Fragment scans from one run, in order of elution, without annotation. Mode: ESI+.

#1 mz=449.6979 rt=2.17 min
strong (>30%): 70.0649 192.0778 209.1033 213.0863 230.1139
medium (5-30%): 104.0527 110.0707 138.0643 166.0613 173.1293 181.1099 209.1421 210.1069 214.0853 215.1012 219.1250 231.1138 237.1359 247.1197 308.1719 330.1299 423.1956

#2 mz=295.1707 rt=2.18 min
strong (>30%): 91.0545 136.0750
medium (5-30%): 84.9593 118.0645 119.0490
weak (<5%): 103.0512 120.0799 130.0852 137.0784 147.0412 167.0231 192.9133

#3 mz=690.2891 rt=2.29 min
strong (>30%): 230.1130 330.1320
medium (5-30%): 70.0656 215.1040 231.1193 331.1346
weak (<5%): 72.0800 104.0528 213.0859 214.0919 247.0782 304.1437 332.1353 373.2126 385.1694 386.1782 398.1533 427.1824 443.1393 558.2117 577.5088 622.0349

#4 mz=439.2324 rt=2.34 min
strong (>30%): 70.0650 110.0707 143.1175 171.1126 215.1387 267.1102 354.1723 354.6713
medium (5-30%): 72.0814 156.0782 162.1016 199.1080 221.1028 227.1008 235.1142 352.1946 356.1447 378.1592 396.1529 397.1522 424.1479 425.1551

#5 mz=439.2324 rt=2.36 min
strong (>30%): 70.0651 72.0811 110.0720 143.1175 171.1131 215.1387 267.1079 354.1719 354.6712 356.1451
medium (5-30%): 199.1079 221.1040 227.1018 235.1211 239.1137 331.1682 331.6711 352.1955 357.1461 378.1409 396.1524 424.1422

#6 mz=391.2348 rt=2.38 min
strong (>30%): 70.0655 72.0807 84.0800 86.0966 129.1014 130.0861 141.1025 147.1125 157.0977 185.1639
medium (5-30%): 87.1015 120.0795 173.1288 185.0921 186.1253 213.1604 226.1185 244.1264 246.1814 284.1247 297.1599 360.2186

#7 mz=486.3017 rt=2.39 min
strong (>30%): 185.1658 187.1078
medium (5-30%): 70.0654 72.0790 86.0950 110.0699 141.1022 157.0978 158.0944 185.0908 188.1144 213.1600 229.1529 274.1371
weak (<5%): 87.1020 129.1033 133.0592 201.1244 257.1306 270.1067 290.1590 300.2078

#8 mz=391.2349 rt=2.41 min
strong (>30%): 70.0652 72.0805 84.0802 86.0958 129.1020 141.1021 157.0978 185.1655
medium (5-30%): 130.0852 147.1119 167.0826 169.0958 173.1292 185.0919 213.1594 216.0994 226.1184 244.1279 246.1815 284.1247 315.1623 360.2259

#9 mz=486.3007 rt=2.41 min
strong (>30%): 185.1639 187.1080
medium (5-30%): 70.0651 72.0821 86.0956 157.0978 185.0924 186.0892 188.1105 213.1603 274.1380
weak (<5%): 84.0824 110.0690 120.0810 129.1000 147.1126 158.0984 186.1671 195.0765 200.1391 201.1273 256.1304

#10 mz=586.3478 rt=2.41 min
strong (>30%): 185.1646 213.1596 300.1887 436.7468 437.2457 480.2620 480.7649
medium (5-30%): 70.0670 130.0868 147.1143 186.1660 214.1629 301.1974 412.2224 481.2645 536.8012 537.3036 537.8029 577.3367 578.3259 583.2238 583.2872

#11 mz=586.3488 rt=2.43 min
strong (>30%): 185.1639 300.1891 436.7455 437.2460 480.2621 480.7584
medium (5-30%): 147.1135 186.0914 186.1684 201.1243 213.1584 245.0973 344.1814 389.2259 437.7475 462.2787 481.2555 527.7999 536.8015 583.2268 584.2250 584.2884

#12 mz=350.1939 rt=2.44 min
strong (>30%): 86.0960 110.0709 156.0764 187.1441
medium (5-30%): 74.0611 85.0850 101.0677 129.1018 142.1226 143.1195 154.0537 157.0815 169.1355 186.0651 188.1505 189.0891 199.0629 217.0852 224.1674 251.1462 269.1599 312.1542

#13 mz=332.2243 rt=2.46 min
strong (>30%): 72.0805 101.0702 128.1065 173.1280
medium (5-30%): 74.0600 84.0448 84.0833 86.0963 103.0540 108.0824 110.0969 112.1128 120.0816 129.1023 174.1352 187.1442 231.1735
weak (<5%): 73.0390 75.0626 86.0591 121.0844 159.0880

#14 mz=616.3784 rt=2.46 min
strong (>30%): 235.1544 356.1858 485.2625 575.1790 613.2590

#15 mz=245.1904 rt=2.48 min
strong (>30%): 86.0961
medium (5-30%): 56.9641 69.0689 84.0792 87.0985 107.0524 110.0696 132.0990

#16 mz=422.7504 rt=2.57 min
strong (>30%): 72.0814 86.0960 129.1017 185.1646 213.1596 226.1191 273.1501 284.1243
medium (5-30%): 84.0798 134.0826 136.0735 157.0972 182.0807 185.0931 186.1697 212.1403 238.1213 244.1308 256.1286 262.1746 377.2072 412.2192

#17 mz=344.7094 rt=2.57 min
strong (>30%): 86.0966 187.1073 187.1436 188.0715 255.1089
medium (5-30%): 70.0653 72.0822 74.0591 84.0432 95.0595 115.0873 120.0797 127.0868 141.1026 142.0862 142.1226 159.0937 169.1344 203.1365 225.1692 229.1209 272.1385

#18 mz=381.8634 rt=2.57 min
strong (>30%): 110.0712 156.0767 173.1281
medium (5-30%): 70.0647 72.0822 84.0792 86.0979 111.0716 120.0820 128.1084 129.1040 136.0750 155.0411 165.0523 182.0816 196.0683 201.1239 227.0989 228.0992 255.1456 287.1496
weak (<5%): 213.1259

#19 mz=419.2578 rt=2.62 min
strong (>30%): 72.0811 116.0704 161.0935 171.0767
medium (5-30%): 70.0643 73.0844 74.0602 86.0964 98.0601 112.0385 120.0820 143.0821 155.1168 162.0935 173.1281 174.1318 183.1119 189.0870 231.1721 242.1514 270.1447
weak (<5%): 172.0772

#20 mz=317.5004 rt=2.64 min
strong (>30%): 86.0959 110.0705 131.0811 156.0766
medium (5-30%): 70.0660 72.0801 84.0804 93.0437 111.0742 129.1015 132.0841 132.1029 136.0746 157.1346 159.0764 166.0633 181.1087 209.1007 227.1133 251.1489 266.0319
weak (<5%): 201.1217

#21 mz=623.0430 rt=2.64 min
strong (>30%): 477.9912 540.0068 558.0176
medium (5-30%): 331.9539 351.9608 393.9700 413.9692 415.9706 455.9883 457.9834 475.9928 541.0093 602.0225

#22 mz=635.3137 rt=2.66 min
strong (>30%): 337.1498
medium (5-30%): 70.0645 101.0691 136.0761 181.0969 182.0827 183.1140 200.1396 209.0918 226.1188 338.1516 355.1600 391.1998 392.1988 408.2227 436.2277 454.2246
weak (<5%): 84.0449 182.1287 228.1324 325.1847 409.2101

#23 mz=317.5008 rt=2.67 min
strong (>30%): 86.0961 110.0710
medium (5-30%): 84.0806 93.0477 111.0723 120.0821 129.1019 131.0812 136.0793 156.0761 157.0598 157.1321 181.1096 209.1030 227.1134 251.1498
weak (<5%): 87.0551 118.0861 203.0667 219.1272 223.1577 266.0361

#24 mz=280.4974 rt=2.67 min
strong (>30%): 108.0441 110.0709 124.0865
medium (5-30%): 72.0810 84.0442 84.0813 86.0960 92.0490 122.0714 129.1016 156.0117 164.1181 165.0760 186.0323 190.0616 204.0445 209.1383 213.1111 225.0992 235.0838 236.0655 253.0932

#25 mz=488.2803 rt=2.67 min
strong (>30%): 72.0807 132.1004 143.1182 159.0765 171.1129 187.0710 203.1393 286.1399
medium (5-30%): 70.0655 86.0966 115.0868 141.0651 169.0584 212.1012 214.1540 215.1358 230.1147 258.1080 259.1109 287.1452 329.1802 357.1781

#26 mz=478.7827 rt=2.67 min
strong (>30%): 217.1189 226.1192 325.1864
medium (5-30%): 70.0661 84.0805 86.0960 110.0701 129.1024 131.0801 136.0764 159.0778 199.1064 202.1247 218.1234 228.1710 311.1872 326.1926 340.1599 356.1894 412.2198 413.2219 477.2445

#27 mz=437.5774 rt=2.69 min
strong (>30%): 84.0803 102.0545 110.0708 120.0647 166.0600 220.1087 237.1354 350.2194
medium (5-30%): 70.0665 72.0818 74.0605 84.0446 129.1019 157.1324 185.1319 209.1400 227.1025 238.1398 251.1490 253.1205 352.1997 433.2527

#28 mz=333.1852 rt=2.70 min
strong (>30%): 86.0963 120.0802 129.1022 197.1278
medium (5-30%): 72.0811 84.0437 84.0791 102.0576 103.0557 110.0723 129.0670 132.1029 136.0760 155.1202 173.1297 187.1444 195.0872 198.1281 201.1239 215.1396 233.1481 240.1330

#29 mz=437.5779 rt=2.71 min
strong (>30%): 102.0546 110.0702 120.0653 129.1023 166.0599 237.1340 350.2150
medium (5-30%): 70.0651 72.0796 74.0596 86.0965 157.1334 199.1086 203.1202 215.1403 216.1430 220.1071 223.1563 227.1050 238.1380 251.1513 356.1445

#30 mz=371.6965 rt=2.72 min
strong (>30%): 86.0963 110.0706 131.0812 156.0759
medium (5-30%): 70.0646 84.0811 87.0532 95.0611 115.0842 129.1012 136.0771 143.0822 157.1314 159.0780 166.0861 171.1139 173.1300 201.1224 229.1574 269.1598 307.1240 316.1511

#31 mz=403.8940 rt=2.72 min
strong (>30%): 70.0646 84.0807 110.0704 120.0805 129.1018 166.0621 220.1093 237.1335 350.2227
medium (5-30%): 72.0803 86.0971 102.0543 118.0870 159.0758 180.1115 201.1242 209.1388 222.1246 238.1352 240.1325 251.1504 324.2034

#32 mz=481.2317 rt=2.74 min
strong (>30%): 120.0802
medium (5-30%): 84.0437 86.0977 110.0713 121.0842 130.0497 147.0768 191.1186 195.0867 217.0975 218.1127 235.1099 237.1237 263.1016 264.1086 265.1171 282.1171 353.1544 369.1511 481.2247
weak (<5%): 320.1715 425.2170

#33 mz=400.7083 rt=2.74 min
strong (>30%): 110.0707 120.0806 156.0756 231.1136 249.1221
medium (5-30%): 70.0645 84.0431 84.0802 86.0963 102.0553 121.0829 129.1009 157.0785 169.0973 173.0899 186.0961 212.1255 237.1368 251.1480 255.1430 270.1457 336.1675

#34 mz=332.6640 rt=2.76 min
strong (>30%): 110.0717 120.0798 136.0752 156.0768 237.1248 253.1288
medium (5-30%): 70.0656 72.0801 74.0598 84.0442 84.0804 86.0976 104.0526 127.0888 128.1069 137.0791 157.0783 174.0895 192.1003 193.0981 233.1478 235.1183

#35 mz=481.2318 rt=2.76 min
strong (>30%): 120.0806 130.0485 263.1010
medium (5-30%): 70.0643 86.0971 110.0707 121.0827 147.0784 148.0603 187.1055 215.1392 217.0945 218.1140 225.1021 229.1179 235.1077 237.1224 263.1383 264.1097 265.1179 338.1804 364.1924

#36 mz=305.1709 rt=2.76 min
strong (>30%): 84.0803 86.0958 129.1016
medium (5-30%): 70.0639 72.0804 98.9753 110.0716 120.0814 130.1064 132.1019 173.1274 181.0988 189.0919 190.0977 199.1077 209.0982 226.1204 226.9059 244.1252 244.1694 277.1523 303.1403

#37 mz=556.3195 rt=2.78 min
strong (>30%): 230.1126
medium (5-30%): 70.0661 72.0799 86.0948 101.0701 110.0694 136.0754 195.0955 201.1214 212.1016 213.0876 214.1211 215.1179 218.1153 231.1135 309.1125 323.1794 329.1504 396.2271
weak (<5%): 182.1036 186.1227 201.0870

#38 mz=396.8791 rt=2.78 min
strong (>30%): 120.0804
medium (5-30%): 84.0443 84.0807 86.0959 103.0547 110.0709 121.0838 129.1020 130.0863 147.1128 201.1232 225.0995 246.1810
weak (<5%): 72.0806 101.0719 183.1115 197.1034 200.1013 217.0994 282.1191 344.1558 363.6961

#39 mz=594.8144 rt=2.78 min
strong (>30%): 120.0809 147.1128 246.1813 263.1023 407.2122 407.7204 463.7609 464.2608 472.2161 521.7708 589.3287 590.3325
medium (5-30%): 86.0949 101.0715 218.1127 230.0751 246.0851 363.7002 381.2089 551.2720 572.2722 591.3229

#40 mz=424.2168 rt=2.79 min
strong (>30%): 136.0754 265.1161
medium (5-30%): 84.0450 84.0804 86.0956 110.0720 120.0805 129.1028 130.0850 135.0677 137.0767 148.1114 155.0835 156.0802 170.0611 170.1158 202.0863 220.0988 221.1015 244.1647 247.1019 379.1940

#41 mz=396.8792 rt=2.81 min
strong (>30%): 120.0808
medium (5-30%): 72.0818 84.0443 84.0809 86.0968 101.0710 110.0714 121.0847 129.1029 130.0872 147.1111 195.0875 201.1223 217.0956 225.0978 229.1206 246.1805 282.1235
weak (<5%): 103.0548 136.0772 185.1659 301.1109

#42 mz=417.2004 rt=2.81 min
strong (>30%): 120.0807
medium (5-30%): 86.0948 110.0710 121.0846 129.1018 136.0749 183.1108 195.0908 201.1222 225.0986 235.1097 264.1098 371.1673
weak (<5%): 84.0785 132.1033 187.1077 187.1451 189.1243 215.1402 229.1158 263.1077 276.1862

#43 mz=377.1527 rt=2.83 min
strong (>30%): 120.0810 172.0860 243.0880
medium (5-30%): 70.0643 72.0802 84.0799 86.0972 110.0634 127.0845 129.1012 130.0626 130.0854 132.0782 141.1000 159.0900 170.0619 175.0853 198.0661 200.0873 216.0766 244.0916 377.1528

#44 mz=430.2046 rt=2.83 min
strong (>30%): 120.0809 221.1278
medium (5-30%): 74.0593 76.0543 84.0453 86.0956 101.0705 103.0531 121.0833 129.1045 132.0862 136.0762 143.1172 158.0964 159.0873 165.0555 176.1061 182.0817 201.1276 222.1322 244.0973 254.1493

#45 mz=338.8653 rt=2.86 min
strong (>30%): 84.0805 86.0969 129.1017 170.0920
medium (5-30%): 70.0659 72.0824 116.0725 120.0809 124.0870 130.1047 131.0829 136.0737 159.0756 173.1296 184.1088 223.1415 226.1175 244.1322 247.1427 281.1227 294.1793 299.1339

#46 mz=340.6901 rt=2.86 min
strong (>30%): 86.0962 129.1023 170.0919
medium (5-30%): 70.0652 72.0801 83.0624 84.0804 113.0719 124.0873 130.0868 131.0808 136.0814 169.1343 173.1275 187.1424 198.1256 199.1799 209.0938 226.1178 244.1288 274.1599 294.1828

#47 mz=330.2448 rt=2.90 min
strong (>30%): 72.0809
medium (5-30%): 84.0797 86.0961 110.0700 120.0779 132.1022 171.1487
weak (<5%): 70.0646 71.0646 73.0836 105.0697 113.9922 129.1007 130.0876 155.9933 167.0898 173.1281 231.1718 255.1002

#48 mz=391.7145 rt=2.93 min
strong (>30%): 129.1024 136.0756 235.1426
medium (5-30%): 70.0645 72.0808 84.0806 119.0487 120.0797 130.0849 137.0803 139.0837 226.1561 229.1522 231.1199 232.1138 277.1243 355.1980 356.2040
weak (<5%): 102.0559 166.0850 205.0252 240.1363

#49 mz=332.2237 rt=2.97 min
strong (>30%): 86.0960 173.1278
medium (5-30%): 69.0705 70.0647 84.0812 87.0554 91.0541 103.0531 112.0835 115.0851 120.0823 123.0429 128.1083 129.1048 130.0652 142.0672 145.0648 146.0603 159.0876 170.0612 187.0782 188.0688

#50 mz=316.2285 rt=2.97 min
strong (>30%): 86.0964
medium (5-30%): 84.0800 87.0997 129.1029 157.1342 176.1162
weak (<5%): 69.0677 102.0899 110.0707 136.0781 151.0061 158.0928 158.1342 203.0993 215.1068 244.1423 245.1851 251.0979 254.0397 272.1399

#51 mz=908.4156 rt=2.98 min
strong (>30%): 416.1775
medium (5-30%): 191.0921 244.1328 380.1447 398.1714 399.1623 417.1780 418.1840 493.2382 529.2634 868.3460 890.3974
weak (<5%): 443.2074 669.1194 860.7283

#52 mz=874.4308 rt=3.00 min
strong (>30%): 401.2035
medium (5-30%): 284.1272 402.2065 456.2113 474.2219 502.2484 757.3427
weak (<5%): 86.0990 213.0862 286.1380 343.1209 355.1544 383.1911 438.1956 457.2109 553.2680 589.2833 686.2952 721.3170 739.3268 838.3884 856.3991

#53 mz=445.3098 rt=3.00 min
strong (>30%): 86.0967 199.1812 215.1410
medium (5-30%): 70.0637 72.0813 102.0541 120.0810 129.1019 136.0754 185.1665 197.1302 219.1349 227.1761 243.1355
weak (<5%): 84.0810 87.0997 120.0634 159.0911 186.1765 203.1391 214.1191 228.1772

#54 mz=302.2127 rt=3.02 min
strong (>30%): 86.0960 143.1189
medium (5-30%): 69.0711 84.0817 87.1014 96.0848 110.0714 120.0809 128.0067 129.1024 180.1018
weak (<5%): 81.9655 159.0900 182.0650 193.0915 212.1154 215.0215 222.0917 259.0922 270.9488

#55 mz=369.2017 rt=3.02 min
strong (>30%): 120.0799 166.0862
medium (5-30%): 84.0806 86.0960 121.0825 127.1238 129.1027 131.0822 136.0759 176.1063 177.1037 185.0566 209.0884 221.1253 223.1092 224.1456 226.1201 227.1038 244.1337 251.1538 299.1363 301.0977

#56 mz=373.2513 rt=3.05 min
strong (>30%): 84.0439 86.0963 197.1282 215.1384
medium (5-30%): 72.0806 84.0808 85.0456 96.0446 102.0540 120.0807 131.1183 137.0595 142.1204 146.0574 152.1060 159.0915 166.0858 170.1168 188.0682 209.1013 242.1467 243.1608

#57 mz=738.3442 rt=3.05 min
strong (>30%): 244.0925 343.1624
medium (5-30%): 72.0809 201.1227 203.1046 216.0956 226.0832 231.0975 245.0962 277.1146 295.1333 312.1559 315.1667 326.1337 344.1613 396.1761 426.1968 427.1961 444.2088 555.2463 573.2562 738.3353

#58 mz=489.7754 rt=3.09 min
strong (>30%): 86.0964 120.0805 129.1024 201.1231 205.0968 229.1175 306.1447
medium (5-30%): 84.0809 121.0843 157.1328 159.1121 183.1141 187.1075 188.0712 200.1401 230.0766 237.1233 244.0942 288.1538 343.1609 428.2510 454.2280

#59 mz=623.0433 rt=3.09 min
strong (>30%): 477.9883 540.0062 558.0179
medium (5-30%): 393.9698 413.9734 415.9740 455.9872 457.9829 475.9973 478.9827 541.0103

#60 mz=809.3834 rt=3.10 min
strong (>30%): 237.1252 244.0932 343.1608 378.1664 444.2080 467.2092 555.2395 573.2504 720.3158
medium (5-30%): 216.0993 312.1564 344.1642 426.1965 427.1914 445.2072 456.1716 545.2562 556.2371 692.3240 702.3123 703.2932 721.3276

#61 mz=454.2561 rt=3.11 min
strong (>30%): 86.0963 129.1024
medium (5-30%): 84.0814 120.0798 163.0742 166.0853 167.0693 177.0561 181.0865 183.1116 189.0902 191.0716 200.1390 201.1228 207.1022 209.0811 229.1176 230.0768 242.1861 306.1459 343.1586 452.2525

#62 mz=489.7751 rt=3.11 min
strong (>30%): 86.0963 120.0809 201.1246 229.1183 306.1447 343.1633
medium (5-30%): 129.1016 136.0742 159.1126 183.1128 187.1091 188.0695 200.1404 205.0983 230.0748 230.1168 237.1240 243.1340 288.1463 357.1825 431.2478 454.2255

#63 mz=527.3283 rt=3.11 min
strong (>30%): 187.1073 200.1392 228.1337
medium (5-30%): 70.0649 86.0962 141.1020 183.1148 201.1433
weak (<5%): 87.0995 120.0793 136.0751 155.1181 188.1109 229.1370 283.1821 300.1949 341.2200

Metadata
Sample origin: Homo sapiens
Instrument: maXis
Preparation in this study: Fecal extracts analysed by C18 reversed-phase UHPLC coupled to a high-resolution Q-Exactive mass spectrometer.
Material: feces
Clinical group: Crohn's disease
Project: IBD Severity Part 2 Human Samples
Tags: Human, IBD, Fecal, Serum
